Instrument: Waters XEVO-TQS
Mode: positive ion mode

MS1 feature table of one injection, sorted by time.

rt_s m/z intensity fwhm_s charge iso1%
1135 119.958 5.7e6 28 - -
1135 349.608 5.6e6 73 - -
1135 314.789 5.2e6 63 - -
1135 247.776 4.5e6 44 - -
1138 166.809 5.5e6 22 - -
1138 126.934 5.4e6 28 - -
1138 264.865 5.2e6 63 - -
1138 154.584 4.9e6 73 - -
1138 314.213 4.9e6 98 - -
1138 375.018 4.8e6 187 - -
1141 170.842 6.7e6 54 - -
1141 330.534 6.0e6 47 - -
1141 328.934 5.8e6 41 - -
1141 434.671 5.5e6 22 - -
1141 280.034 5.4e6 44 - -
1141 172.122 5.3e6 35 - -
1141 278.562 5.2e6 89 - -
1141 185.243 5.2e6 16 - -
1141 280.162 4.6e6 22 - -
1141 416.813 4.6e6 47 - -
1145 313.957 5.7e6 187 - -
1145 434.991 5.1e6 70 - -
1145 358.697 4.8e6 44 - -
1145 415.021 4.6e6 22 - -
1145 135.767 4.3e6 19 - -
1145 275.682 3.9e6 25 - -
1148 279.842 5.1e6 28 - -
1148 224.030 4.7e6 51 - -
1148 348.200 4.6e6 19 - -
1148 232.799 4.2e6 51 - -
1148 374.058 4.2e6 25 - -
1151 155.288 5.5e6 79 - -
1151 362.025 5.4e6 19 - -
1151 280.802 5.0e6 146 - -
1151 361.833 4.9e6 19 - -
1151 271.714 4.8e6 38 - -
1151 280.098 4.6e6 101 - -
1151 317.925 4.4e6 25 - -
1151 319.142 4.3e6 38 - -
1151 153.880 4.1e6 22 - -
1154 314.021 6.1e6 92 - -
1154 294.756 5.8e6 155 - -
1154 261.025 5.2e6 85 - -
1154 286.883 4.8e6 22 - -
1154 287.011 4.6e6 32 - -
1157 171.034 5.7e6 288 - -
1157 272.034 5.0e6 41 - -
1157 246.688 4.7e6 35 - -
1157 401.516 4.6e6 60 - -
1157 362.153 4.4e6 41 - -
1157 260.705 4.3e6 32 - -
1160 179.098 6.4e6 54 - -
1160 247.136 5.8e6 209 - -
1160 375.082 5.6e6 66 - -
1160 242.591 5.6e6 95 - -
1160 165.977 5.5e6 146 - -
1160 170.778 4.7e6 98 - -
1160 167.065 4.2e6 22 - -
1160 384.939 4.1e6 22 - -
1160 228.126 3.8e6 28 - -
1164 242.655 7.2e6 427 - -
1164 315.109 6.8e6 41 - -
1164 346.984 6.5e6 184 - -
1164 126.998 5.9e6 60 - -
1164 361.641 5.9e6 221 - -
1164 279.970 4.7e6 19 - -
1164 294.628 4.3e6 25 - -
1167 226.974 5.8e6 16 - -
1167 247.072 5.2e6 47 - -
1167 361.897 5.0e6 54 - -
1167 165.913 4.8e6 76 - -
1167 305.572 4.2e6 28 - -
1170 350.248 5.2e6 51 - -
1170 263.073 5.0e6 13 - -
1170 167.001 4.8e6 32 - -
1170 290.211 4.8e6 41 - -
1170 264.929 4.5e6 54 - -
1170 350.824 4.4e6 22 - -
1173 305.508 6.4e6 266 - -
1173 170.970 5.8e6 79 - -
1173 361.705 5.5e6 57 - -
1173 144.600 5.1e6 70 - -
1173 121.558 4.9e6 259 - -
1173 350.952 4.9e6 57 - -
1173 170.714 4.9e6 32 - -
1173 227.934 4.2e6 22 - -
1176 144.664 5.5e6 16 - -
1176 295.204 5.1e6 28 - -
1176 166.041 5.0e6 146 - -
1176 294.692 4.4e6 35 - -
1176 151.768 4.0e6 25 - -
1176 130.070 3.8e6 19 - -
1179 312.549 6.5e6 297 - -
1179 119.894 6.4e6 76 - -
1179 155.224 6.1e6 171 - -
1179 170.906 5.4e6 120 - -
1179 137.943 4.4e6 70 - -
1179 223.966 4.3e6 66 - -
1183 199.068 5.0e6 41 - -
1183 286.755 4.6e6 28 - -
1183 146.904 4.5e6 28 - -
1183 302.948 4.2e6 28 - -
1186 362.089 5.2e6 60 - -
1186 178.906 5.2e6 164 - -
1186 417.069 4.8e6 28 - -
1186 384.875 4.7e6 19 - -
1186 361.961 4.6e6 44 - -
1186 227.038 4.4e6 38 - -
1189 385.643 5.4e6 25 - -
1189 59.025 4.8e6 22 - -
1189 124.374 4.7e6 25 - -
1189 280.930 4.3e6 19 - -
1189 414.765 4.0e6 25 - -
1192 374.890 6.3e6 63 - -
1192 347.816 5.3e6 149 - -
1192 280.162 4.1e6 28 - -
1192 279.970 4.0e6 16 - -
1192 226.846 3.9e6 38 - -
1195 358.697 5.7e6 70 - -
1195 331.174 5.3e6 35 - -
1195 260.833 4.9e6 44 - -
1195 140.119 4.8e6 13 - -
1195 165.849 4.8e6 28 - -
1195 185.243 4.7e6 85 - -
1195 361.833 4.6e6 47 - -
1195 260.897 4.5e6 41 - -
1195 124.630 4.4e6 19 - -
1195 171.226 4.2e6 38 - -
1195 318.885 3.6e6 38 - -
1198 385.899 4.4e6 95 - -
1198 385.771 4.3e6 28 - -
1198 241.119 4.3e6 16 - -
1198 126.870 4.1e6 47 - -
1198 313.765 4.0e6 19 - -
1202 348.008 6.1e6 98 - -
1202 328.934 5.1e6 28 - -
1202 171.290 4.7e6 70 - -
1205 295.204 7.1e6 127 - -
1205 119.958 5.3e6 44 - -
1205 170.842 4.7e6 63 - -
1205 127.190 4.3e6 22 - -
1205 328.998 4.3e6 25 - -
1205 348.200 4.0e6 22 - -
1208 148.568 4.3e6 60 - -
1208 262.817 4.1e6 22 - -
1208 239.967 3.8e6 32 - -
1211 359.017 5.9e6 130 - -
1211 314.085 5.1e6 35 - -
1211 362.025 4.9e6 32 - -
1211 122.390 4.4e6 51 - -
1211 328.870 4.2e6 41 - -
1211 305.572 4.1e6 51 - -
1211 374.058 4.0e6 35 - -
1211 261.089 3.8e6 16 - -
1214 120.086 4.7e6 79 - -
1214 178.714 4.5e6 38 - -
1214 166.169 4.5e6 35 - -
1214 165.721 4.5e6 32 - -
1214 278.114 4.0e6 28 - -
1214 59.217 3.9e6 25 - -
1217 312.613 6.2e6 79 - -
1217 158.105 4.7e6 16 - -
1217 260.961 4.7e6 66 - -
1217 280.034 4.6e6 76 - -
1217 211.805 4.2e6 22 - -
1217 138.199 4.2e6 38 - -
1217 126.742 4.0e6 28 - -
1217 139.031 4.0e6 16 - -
1221 386.155 6.2e6 63 - -
1221 374.762 5.3e6 82 - -
1221 402.092 5.0e6 54 - -
1221 368.169 5.0e6 28 - -
1221 247.072 4.9e6 35 - -
1221 130.070 4.7e6 54 - -
1221 289.763 4.6e6 44 - -
1221 126.806 4.1e6 35 - -
1221 167.001 4.0e6 35 - -
1221 147.032 3.6e6 28 - -
1224 247.200 5.6e6 85 - -
1224 137.879 5.0e6 57 - -
1224 127.062 4.9e6 57 - -
1224 126.934 4.9e6 19 - -
1224 359.529 4.2e6 35 - -
1224 167.065 3.8e6 25 - -
1227 286.819 5.8e6 25 - -
1227 130.134 5.3e6 146 - -
1227 328.806 4.9e6 25 - -
1227 315.045 4.0e6 19 - -
1230 281.122 5.2e6 47 - -
1230 199.004 4.4e6 35 - -
1230 138.903 4.2e6 28 - -
1230 129.814 4.0e6 25 - -
1230 124.374 3.7e6 19 - -
1233 59.089 6.5e6 57 - -
1233 331.174 5.0e6 111 - -
1233 58.897 4.3e6 60 - -
1233 368.041 4.3e6 22 - -
1233 246.688 4.2e6 35 - -
1233 314.981 4.2e6 82 - -
1233 384.875 3.8e6 28 - -
1236 347.880 5.0e6 70 - -
1236 361.769 4.6e6 44 - -
1236 374.698 4.6e6 22 - -
1236 346.600 3.8e6 28 - -
1236 150.040 3.7e6 22 - -
1240 180.186 4.4e6 25 - -
1240 368.105 4.3e6 35 - -
1240 346.536 4.2e6 79 - -
1240 157.977 3.9e6 54 - -
1243 287.075 3.8e6 38 - -
1246 158.169 3.8e6 25 - -
1246 280.674 3.6e6 22 - -
1249 402.156 6.2e6 70 - -
1249 130.006 5.8e6 82 - -
1249 345.448 5.5e6 133 - -
1249 359.145 5.3e6 57 - -
1249 385.771 4.9e6 38 - -
1249 59.025 4.8e6 35 - -
1249 351.016 4.6e6 22 - -
1249 126.102 4.5e6 38 - -
1249 137.751 4.5e6 28 - -
1249 129.878 4.4e6 82 - -
1249 130.326 4.3e6 32 - -
1249 260.897 4.0e6 19 - -
1252 179.034 5.8e6 79 - -
1252 349.608 5.7e6 22 - -
1252 129.942 5.4e6 209 - -
1252 346.984 5.4e6 92 - -
1252 314.917 4.9e6 19 - -
1252 124.630 4.9e6 76 - -
1252 166.169 4.8e6 28 - -
1252 264.865 4.4e6 76 - -
1252 328.998 4.3e6 32 - -
1255 165.849 4.7e6 133 - -
1255 374.954 4.3e6 28 - -
1255 314.853 4.2e6 41 - -
1255 179.162 4.1e6 22 - -
1255 367.977 4.0e6 41 - -
1259 145.176 6.4e6 60 - -
1259 191.131 4.5e6 19 - -
1259 314.085 4.4e6 38 - -
1259 314.789 4.1e6 47 - -
1262 180.698 5.2e6 47 - -
1262 280.930 5.1e6 60 - -
1262 228.126 4.7e6 28 - -
1262 346.472 4.2e6 28 - -
1262 374.890 4.1e6 32 - -
1262 314.277 3.4e6 22 - -
1265 184.987 5.8e6 209 - -
1265 375.146 5.0e6 32 - -
1265 177.882 5.0e6 19 - -
1265 170.842 4.0e6 22 - -
1265 328.934 3.3e6 16 - -
1268 264.993 4.9e6 47 - -
1268 144.600 4.6e6 28 - -
1268 178.778 4.1e6 60 - -
1268 190.747 4.0e6 28 - -
1268 289.891 3.4e6 19 - -
1271 166.105 5.3e6 111 - -
1271 358.889 4.7e6 19 - -
1271 313.893 4.6e6 66 - -
1271 178.650 4.0e6 38 - -
1274 178.010 4.6e6 28 - -
1274 368.041 4.6e6 41 - -
1274 281.058 4.5e6 79 - -
1274 401.580 4.2e6 82 - -
1274 401.516 3.8e6 35 - -
1277 165.913 4.4e6 60 - -
1277 385.963 4.1e6 63 - -
1277 301.924 3.9e6 35 - -
1277 137.943 3.8e6 47 - -
1281 358.953 5.1e6 32 - -
1281 242.591 4.8e6 57 - -
1281 350.248 4.3e6 54 - -
1281 199.068 4.2e6 44 - -
1281 347.176 4.1e6 57 - -
1284 279.842 5.2e6 35 - -
1284 191.131 5.2e6 82 - -
1284 138.007 4.6e6 117 - -
1284 280.802 4.2e6 47 - -
1284 260.833 4.2e6 28 - -
1284 330.662 3.8e6 16 - -
1284 226.846 3.7e6 32 - -
1287 361.961 5.2e6 47 - -
1287 358.825 5.1e6 54 - -
1287 144.536 4.6e6 38 - -
1287 265.057 4.3e6 38 - -
1287 177.946 4.3e6 38 - -
1290 385.899 5.0e6 22 - -
1290 362.025 4.6e6 32 - -
1290 385.835 4.5e6 35 - -
1290 158.105 4.1e6 47 - -
1290 184.667 3.8e6 32 - -
1293 294.948 5.3e6 101 - -
1293 129.814 4.6e6 16 - -
1293 350.184 4.4e6 111 - -
1293 157.721 4.3e6 54 - -
1293 280.034 3.5e6 28 - -
1293 261.153 3.5e6 32 - -
1296 402.092 4.6e6 22 - -
1296 280.866 4.6e6 89 - -
1300 171.226 4.8e6 44 - -
1300 178.714 4.6e6 38 - -
1300 348.136 4.3e6 38 - -
1300 58.897 4.0e6 35 - -
1300 223.902 3.1e6 19 - -
1303 279.906 5.1e6 70 - -
1303 130.070 4.3e6 85 - -
1303 226.974 4.3e6 63 - -
1303 137.815 4.2e6 32 - -
1303 346.664 4.0e6 47 - -
1303 348.200 4.0e6 22 - -
1306 279.970 4.4e6 32 - -
1306 224.030 4.1e6 35 - -
1306 178.778 3.9e6 28 - -
1306 209.949 3.9e6 38 - -
1306 337.831 3.7e6 22 - -
1306 385.003 3.6e6 22 - -
1309 58.961 5.5e6 98 - -
1309 190.811 4.8e6 104 - -
1309 261.089 4.2e6 51 - -
1309 337.895 4.1e6 63 - -
1309 178.074 4.0e6 22 - -
1309 385.643 3.9e6 41 - -
1309 386.091 3.9e6 51 - -
1312 126.166 4.5e6 41 - -
1312 179.034 4.5e6 28 - -
1312 130.006 4.4e6 79 - -
1312 347.944 4.4e6 35 - -
1312 146.840 4.1e6 54 - -
1312 248.096 4.1e6 35 - -
1312 260.705 4.0e6 82 - -
1312 179.098 3.7e6 38 - -
1315 185.179 5.4e6 161 - -
1315 312.485 5.1e6 146 - -
1315 190.875 5.1e6 63 - -
1315 338.023 5.1e6 66 - -
1315 179.162 4.7e6 51 - -
1315 346.728 4.4e6 16 - -
1315 167.001 4.3e6 28 - -
1315 338.279 4.2e6 28 - -
1315 361.897 3.5e6 25 - -
1319 338.151 4.4e6 35 - -
1319 280.098 4.3e6 13 - -
1319 315.173 4.3e6 63 - -
1319 59.089 4.2e6 95 - -
1319 290.019 4.0e6 19 - -
1319 330.534 3.9e6 25 - -
1319 386.155 3.9e6 16 - -
1319 314.917 3.9e6 19 - -
1319 350.952 3.4e6 22 - -
1322 166.169 4.7e6 85 - -
1322 337.959 4.6e6 66 - -
1322 138.135 3.8e6 51 - -
1322 347.880 3.5e6 19 - -
1325 280.162 4.7e6 28 - -
1325 165.721 4.6e6 22 - -
1325 165.977 4.3e6 41 - -
1325 167.065 4.2e6 22 - -
1325 59.025 4.2e6 104 - -
1325 198.940 4.2e6 51 - -
1325 338.087 4.1e6 73 - -
1328 135.511 5.1e6 54 - -
1328 290.147 4.4e6 35 - -
1328 402.156 4.1e6 98 - -
1328 338.215 4.0e6 28 - -
1328 227.038 4.0e6 54 - -
1328 330.598 3.9e6 32 - -
1331 281.187 6.0e6 73 - -
1331 59.153 5.0e6 28 - -
1331 130.198 4.8e6 183 - -
1331 280.674 4.6e6 44 - -
1331 401.708 4.4e6 101 - -
1331 368.041 4.3e6 57 - -
1331 314.085 4.1e6 47 - -
1331 138.967 4.0e6 22 - -
1331 314.277 3.8e6 16 - -
1331 148.568 3.8e6 22 - -
1331 290.083 3.7e6 25 - -
1334 166.041 5.2e6 25 - -
1334 246.752 4.7e6 16 - -
1338 170.778 4.5e6 98 - -
1338 385.963 4.2e6 47 - -
1338 374.954 4.0e6 32 - -
1338 147.032 4.0e6 70 - -
1338 167.129 3.5e6 16 - -
1341 279.266 4.9e6 44 - -
1341 314.213 4.8e6 85 - -
1341 309.989 4.2e6 44 - -
1341 331.239 3.2e6 25 - -
1344 198.876 5.6e6 63 - -
1344 346.792 5.6e6 130 - -
1344 127.062 3.9e6 35 - -
1344 374.826 3.8e6 25 - -
1344 375.082 3.5e6 38 - -
1347 171.162 5.2e6 22 - -
1347 126.998 4.8e6 25 - -
1347 225.502 4.5e6 41 - -
1347 226.398 4.2e6 57 - -
1347 286.819 3.2e6 25 - -
